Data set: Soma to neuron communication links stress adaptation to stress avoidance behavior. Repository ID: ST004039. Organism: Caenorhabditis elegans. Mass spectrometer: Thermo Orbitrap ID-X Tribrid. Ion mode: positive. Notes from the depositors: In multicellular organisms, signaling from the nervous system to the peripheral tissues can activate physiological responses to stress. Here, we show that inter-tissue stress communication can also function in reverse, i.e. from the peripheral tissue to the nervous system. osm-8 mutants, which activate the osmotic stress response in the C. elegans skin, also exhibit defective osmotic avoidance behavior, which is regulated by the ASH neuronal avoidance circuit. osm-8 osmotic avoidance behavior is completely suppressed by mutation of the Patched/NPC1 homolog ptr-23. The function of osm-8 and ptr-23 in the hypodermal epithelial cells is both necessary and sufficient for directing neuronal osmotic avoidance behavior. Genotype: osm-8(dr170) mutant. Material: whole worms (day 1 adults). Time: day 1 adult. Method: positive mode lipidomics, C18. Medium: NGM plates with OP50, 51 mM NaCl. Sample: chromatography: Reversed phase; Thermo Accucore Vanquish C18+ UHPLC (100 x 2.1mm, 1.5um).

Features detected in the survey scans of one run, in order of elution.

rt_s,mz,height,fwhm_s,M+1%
969,825.645,2.6e5,11,51
969,1434.124,2.2e5,6,78
969,1142.645,1.8e5,8,90
969,812.653,1.4e5,6,-
970,885.713,3.4e5,6,-
970,857.682,2.2e5,6,-
970,1170.676,2.0e5,8,93
970,778.572,1.5e5,6,-
970,442.265,1.0e5,26,-
972,648.556,2.7e5,9,-
972,615.497,2.7e5,6,-
973,334.222,3.6e5,75,-
973,686.572,3.4e5,8,-
973,374.254,2.8e5,331,-
973,784.585,2.6e5,6,-
973,368.228,1.6e5,24,-
973,341.305,1.2e5,6,-
973,460.269,1.1e5,130,-
973,701.582,1.1e5,6,-
973,399.199,9.9e4,72,-
975,741.554,7.7e5,8,38
975,437.345,5.1e5,303,-
975,408.259,4.5e5,198,21
975,464.285,3.0e5,244,-
975,794.566,2.7e5,9,49
975,434.275,2.5e5,301,-
975,840.649,1.9e5,11,55
975,466.301,1.9e5,90,-
975,480.280,1.5e5,152,-
975,390.285,1.5e5,87,-
975,424.254,1.4e5,162,-
975,764.556,1.3e5,12,-
975,336.238,1.1e5,50,-
976,734.570,9.2e5,8,44
976,760.585,8.5e5,9,47
976,658.562,1.9e5,6,-
976,504.317,1.6e5,253,-
976,346.186,1.2e5,136,-
978,818.671,6.9e5,8,48
978,669.603,5.4e5,8,-
978,686.629,4.8e5,8,-
978,704.559,4.7e5,8,-
978,800.653,2.1e5,6,43
978,768.591,1.6e5,8,-
978,520.311,1.3e5,235,-
978,405.268,1.2e5,113,-
979,790.632,1.5e5,8,-
981,1488.173,1.0e6,6,91
981,766.572,9.5e5,8,45
981,633.616,9.4e5,6,42
981,662.572,7.1e5,9,45
981,1198.090,4.7e5,6,85
981,604.578,3.6e5,6,-
981,299.258,3.0e5,6,-
981,346.333,2.7e5,6,-
981,588.558,2.5e5,6,-
981,831.694,2.4e5,6,62
981,570.547,1.9e5,9,-
981,690.604,1.6e5,6,-
981,845.711,1.4e5,8,-
981,850.630,1.1e5,9,-
981,788.580,9.8e4,6,-
982,1462.157,9.9e5,8,83
982,674.572,5.2e5,6,40
982,810.600,2.6e5,6,47
982,667.528,1.2e5,9,-
984,1436.141,4.6e5,8,113
984,824.612,2.5e5,12,55
984,761.616,2.1e5,9,-
984,805.679,1.8e5,8,-
984,796.619,1.6e5,8,61
985,740.556,7.6e5,8,-
985,787.668,3.7e5,9,-
985,388.233,2.0e5,251,-
985,844.651,1.7e5,8,-
985,740.582,1.4e5,6,-
987,983.727,1.3e5,6,-
987,820.698,1.1e5,6,-
989,648.556,1.2e5,6,-
990,822.601,7.4e5,6,56
990,770.651,2.4e5,6,-
990,397.183,1.0e5,116,-
992,683.582,3.5e5,6,-
992,511.508,3.5e5,6,-
992,726.624,3.2e5,6,-
992,580.566,2.2e5,9,-
992,255.159,1.7e5,273,-
992,492.280,1.5e5,213,-
992,329.196,1.2e5,94,-
992,1486.157,1.2e5,12,-
992,278.160,1.0e5,169,-
992,385.222,9.6e4,154,-
993,558.509,6.1e5,6,42
993,632.559,3.8e5,11,44
993,730.540,2.4e5,9,-
993,1474.157,2.2e5,8,111
993,1490.152,2.1e5,8,85
993,434.238,1.9e5,93,-
993,408.223,1.6e5,122,-
993,272.149,1.1e5,204,-
993,260.149,1.1e5,142,-
993,430.243,1.1e5,160,-
993,438.349,1.1e5,93,-
993,299.185,1.0e5,204,-
995,871.698,6.4e5,6,-
995,831.695,5.2e5,9,41
995,899.729,4.9e5,8,56
995,704.559,3.3e5,8,-
995,1482.123,3.0e5,9,113
995,788.628,2.4e5,6,-
995,655.635,2.4e5,8,-
995,283.154,1.7e5,145,-
995,295.190,1.7e5,180,-
995,352.197,1.5e5,317,-
995,325.201,1.4e5,273,-
995,285.170,1.4e5,172,-
995,345.191,1.2e5,38,-
995,393.231,9.6e4,9,-
996,583.541,9.7e5,6,-
996,770.606,6.3e5,8,46
996,798.600,5.6e5,8,50
996,790.632,3.0e5,8,-
996,768.590,3.0e5,8,56
996,568.530,2.2e5,6,-
996,433.254,1.4e5,207,-
996,410.238,1.1e5,139,-
998,547.470,5.0e5,6,44
998,612.594,4.0e5,8,45
998,652.588,2.9e5,6,45
998,774.538,1.2e5,9,-
998,805.679,9.9e4,15,-
999,750.558,4.9e5,50,-
999,629.512,3.7e5,9,41
999,764.574,2.0e5,52,-
999,341.196,1.3e5,216,-
1001,664.585,7.0e5,6,46
1001,687.661,2.5e5,6,-
1001,809.650,2.1e5,8,-
1001,846.665,1.1e5,6,-
1002,786.600,6.7e5,8,51
1002,674.572,4.8e5,8,48
1002,652.671,3.2e5,6,-
1002,810.601,1.7e5,6,-
1002,702.603,1.3e5,6,-
1002,587.549,1.2e5,6,-
1004,565.567,8.2e5,8,34
1004,610.624,5.6e5,8,-
1004,832.687,4.4e5,6,-
1004,776.580,4.4e5,9,50
1004,804.611,4.1e5,9,51
1004,1024.732,3.1e5,6,-
1004,623.620,1.9e5,8,-
1004,782.567,1.8e5,9,-
1004,842.663,1.6e5,9,52
1004,534.327,1.4e5,78,-
1004,781.535,1.2e5,6,-
1004,276.180,9.6e4,94,-
1005,746.606,8.3e5,6,46
1005,849.705,5.5e5,8,-
1005,817.608,1.9e5,8,-
1007,540.535,9.3e5,8,38
1007,1492.167,6.3e5,8,87
1007,706.574,5.0e5,8,41
1007,782.650,3.0e5,8,-
1007,822.642,1.9e5,11,43
1007,777.649,1.2e5,6,-
1008,833.711,3.3e5,8,56
1008,845.718,1.6e5,8,-
1008,591.571,1.4e5,6,-
1008,662.571,1.3e5,8,-
1008,292.175,9.7e4,279,-
1010,548.504,7.8e5,6,32
1010,790.630,7.6e5,6,59
1010,839.660,5.2e5,11,54
1010,1486.154,2.2e5,9,111
1010,449.338,1.9e5,193,-
1010,652.551,1.6e5,9,-
1010,1463.161,1.2e5,8,-
1011,680.583,1.0e5,8,-
1013,798.601,3.4e5,6,-
1013,491.296,9.9e4,65,-
1014,745.621,3.3e5,8,39
1016,854.668,4.9e5,8,50
1016,748.585,1.9e5,6,-
1017,650.572,7.2e5,8,46
1017,655.527,2.2e5,8,-
1017,678.603,1.7e5,6,-
1019,824.616,3.0e5,6,50
1019,740.556,1.2e5,6,-
1020,780.588,3.4e5,8,56
1020,872.674,1.8e5,6,-
1020,339.289,1.4e5,11,-
1020,385.183,1.4e5,160,-
1020,341.157,1.2e5,209,-
1020,295.115,1.1e5,30,-
1022,643.527,5.7e5,9,42
1022,775.632,4.1e5,8,44
1022,666.603,3.4e5,9,48
1022,612.556,3.3e5,9,44
1022,617.511,1.7e5,11,-
